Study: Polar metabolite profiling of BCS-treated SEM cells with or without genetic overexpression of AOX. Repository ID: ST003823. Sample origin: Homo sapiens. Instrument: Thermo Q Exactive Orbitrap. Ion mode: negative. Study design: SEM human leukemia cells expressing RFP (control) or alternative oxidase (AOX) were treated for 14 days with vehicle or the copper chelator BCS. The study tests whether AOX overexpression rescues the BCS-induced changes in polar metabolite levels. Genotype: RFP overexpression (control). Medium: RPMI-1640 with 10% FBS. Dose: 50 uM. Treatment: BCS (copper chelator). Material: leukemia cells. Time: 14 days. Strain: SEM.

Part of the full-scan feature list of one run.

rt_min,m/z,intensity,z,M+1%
5.34,106.996,3.0e6,-,-
5.34,214.995,1.8e6,-,-
5.34,241.974,1.8e6,-,-
5.36,257.959,8.5e6,-,-
5.36,395.000,5.8e6,-,-
5.36,301.011,2.7e6,-,-
5.39,198.002,2.4e6,-,-
5.39,139.023,2.3e6,-,-
5.39,88.106,2.0e6,-,-
5.39,205.974,1.9e6,-,-
5.39,78.905,1.3e6,-,-
5.40,394.896,4.5e6,-,-
5.41,231.982,1.9e7,-,-
5.41,394.763,4.8e6,-,-
5.41,306.967,3.7e6,-,-
5.43,395.925,1.9e6,-,-
5.45,307.022,1.9e6,-,-
5.46,87.885,2.0e7,-,-
5.46,794.939,1.2e7,-,-
5.46,87.883,7.4e6,-,-
5.46,88.106,2.4e6,-,-
5.46,306.842,1.4e6,-,-
5.46,212.018,1.4e6,-,-
5.46,155.976,1.3e6,-,-
5.48,140.982,1.4e7,-,-
5.48,153.992,1.1e7,-,-
5.50,394.924,1.0e7,-,-
5.50,394.750,4.0e6,-,-
5.51,122.991,3.7e7,-,-
5.51,230.990,2.3e7,-,-
5.51,88.107,2.6e6,-,-
5.51,259.970,2.6e6,-,-
5.51,177.979,2.5e6,-,-
5.51,94.996,2.4e6,-,-
5.51,278.983,2.0e6,-,-
5.51,134.007,1.9e6,-,-
5.51,200.013,1.6e6,-,-
5.53,258.018,2.1e6,-,-
5.53,790.942,4.8e8,1,34
5.53,307.989,5.1e7,-,-
5.53,394.938,2.0e7,-,-
5.53,87.996,6.7e6,-,-
5.53,395.179,5.3e6,-,-
5.53,256.973,3.9e6,-,-
5.53,152.985,2.6e6,-,-
5.53,152.984,2.3e6,-,-
5.53,154.996,1.7e6,-,-
5.53,188.984,1.4e6,-,-
5.55,277.995,4.4e6,-,-
5.56,151.981,8.0e6,-,-
5.56,394.930,6.6e6,-,-
5.56,304.977,5.8e6,-,-
5.56,398.958,5.4e6,-,-
5.56,98.743,5.2e6,-,-
5.56,234.969,1.9e6,-,-
5.58,110.991,2.8e7,-,-
5.58,87.885,2.0e7,-,-
5.58,258.094,5.2e6,-,-
5.58,308.990,5.0e6,-,-
5.58,138.991,2.2e6,-,-
5.58,202.987,1.7e6,-,-
5.58,228.997,1.6e6,-,-
5.60,321.984,4.3e6,-,-
5.60,395.914,2.2e6,-,-
5.61,394.965,2.5e9,1,17
5.61,306.985,3.8e8,-,-
5.61,153.997,1.8e8,1,8
5.61,308.981,3.6e7,1,15
5.61,276.988,1.6e7,-,-
5.61,257.995,1.3e7,-,-
5.61,261.995,4.4e6,-,-
5.61,795.940,4.0e6,-,-
5.61,791.018,3.0e6,-,-
5.61,234.985,2.9e6,-,-
5.61,352.981,1.9e6,-,-
5.61,199.990,1.4e6,-,-
5.63,173.006,1.6e6,-,-
5.63,138.968,1.4e6,-,-
5.63,184.022,1.4e6,-,-
5.65,154.985,7.6e6,-,-
5.65,151.981,6.5e6,-,-
5.65,262.983,1.7e6,-,-
5.65,112.987,1.7e6,-,-
5.65,198.986,1.4e6,-,-
5.67,395.182,2.3e6,-,-
5.68,212.984,1.9e6,-,-
5.68,206.990,1.6e6,-,-
5.70,258.086,1.5e6,-,-
5.70,758.970,9.6e6,-,-
5.70,760.969,1.4e6,-,-
5.72,269.039,4.1e6,1,16
5.73,228.012,2.8e7,1,14
5.73,272.002,9.1e6,-,-
5.73,198.014,5.7e6,1,12
5.73,120.999,1.3e6,-,-
5.75,89.024,9.4e6,-,-
5.75,138.002,5.8e6,-,-
5.75,80.965,2.9e6,-,-
5.75,380.986,2.5e6,-,-
5.75,759.974,2.3e6,-,-
5.75,182.999,1.4e6,-,-
5.78,181.992,1.1e7,1,8
5.78,123.015,2.2e6,-,-
5.78,91.022,2.0e6,-,-
5.80,167.005,7.0e6,-,-
5.85,367.007,2.4e6,-,-
5.85,94.980,2.0e6,-,-
5.90,283.264,1.4e6,1,22
5.92,112.988,1.9e6,-,-
5.95,142.999,2.5e6,1,6
5.95,255.233,2.4e6,-,-
6.00,99.009,3.3e6,-,-
6.02,130.087,4.1e6,1,8
6.02,391.033,3.8e6,1,13
6.02,219.175,1.9e6,-,-
6.04,351.012,3.7e6,-,-
6.05,111.009,3.3e6,1,6
6.05,137.104,2.9e6,-,-
6.07,85.029,1.8e6,-,-
6.07,347.026,1.6e6,-,-
6.07,145.014,1.5e6,-,-
6.10,129.019,1.5e7,1,6
6.10,191.020,8.6e6,-,-
6.10,147.030,4.0e6,-,-
6.10,112.988,2.9e6,1,5
6.10,190.036,2.6e6,1,8
6.12,142.999,4.4e6,1,6
6.12,99.009,3.3e6,1,4
6.14,555.021,3.3e6,1,26
6.14,537.008,1.8e6,-,-
6.15,409.043,1.5e6,1,14
6.17,233.030,4.3e6,-,-
6.24,257.981,3.5e7,1,14
6.26,276.016,3.9e6,-,-
6.34,362.993,3.4e7,1,16
6.34,275.013,3.2e7,-,-
6.34,277.009,1.4e6,-,-
6.37,727.999,2.3e6,-,-
6.44,335.017,2.0e7,1,14
6.44,726.996,7.6e6,-,-
6.44,245.015,3.2e6,1,11
6.54,394.965,2.8e8,1,17
6.54,257.981,7.4e7,1,12
6.54,790.942,2.6e7,1,36
6.54,306.985,2.5e7,1,14
6.54,152.989,1.0e7,1,6
6.54,138.986,9.2e6,-,-
6.54,229.986,7.3e6,-,-
6.54,364.990,6.1e6,1,16
6.54,169.992,5.9e6,-,-
6.54,350.975,3.9e6,-,-
6.54,260.992,1.9e6,1,12
6.54,122.991,1.3e6,-,-
7.00,173.009,7.6e6,-,-
7.15,146.046,1.3e6,1,6
7.17,364.991,1.1e8,1,16
7.17,321.001,2.5e6,1,15
7.17,128.035,1.6e7,1,6
7.17,165.996,2.1e6,1,8
7.17,157.025,2.0e6,1,5
7.20,172.025,3.2e6,1,6
7.20,122.085,1.4e6,-,-
7.22,274.000,5.3e6,1,13
7.24,230.010,1.3e6,1,16
7.25,391.033,1.3e7,1,12
7.25,383.047,7.4e6,1,13
7.25,390.036,3.1e6,-,-
7.27,333.019,6.9e6,1,15
7.27,289.029,3.0e6,1,13
7.27,191.020,2.8e7,1,7
7.27,129.019,1.8e7,1,6
7.27,99.009,1.6e6,-,-
7.30,394.965,1.2e8,1,17
7.30,257.981,4.3e7,1,14
7.30,306.985,1.4e7,1,12
7.30,229.986,2.9e6,-,-
7.30,275.013,1.4e6,1,10
7.30,242.028,1.3e6,1,15
7.32,114.056,4.7e6,1,5
7.35,94.980,2.1e6,-,-
7.35,229.986,1.5e6,-,-
7.37,261.061,4.3e6,1,12
7.40,394.965,1.4e8,1,18
7.40,257.981,4.7e7,1,13
7.40,306.985,1.5e7,1,12
7.40,138.986,6.8e6,-,-
7.40,364.991,6.2e6,-,-
7.40,152.989,6.1e6,-,-
7.40,169.992,4.8e6,-,-
7.40,229.986,4.5e6,1,10
7.40,181.992,2.2e6,-,-
7.40,350.975,2.1e6,1,14
7.40,362.993,1.3e6,1,16
7.42,167.005,2.9e6,1,8
7.45,105.019,2.4e6,1,4
7.47,394.965,8.9e7,1,17
7.47,257.981,2.7e7,1,12
7.47,306.985,1.0e7,1,13
7.47,364.991,5.3e6,1,19
7.47,229.986,1.7e6,-,-
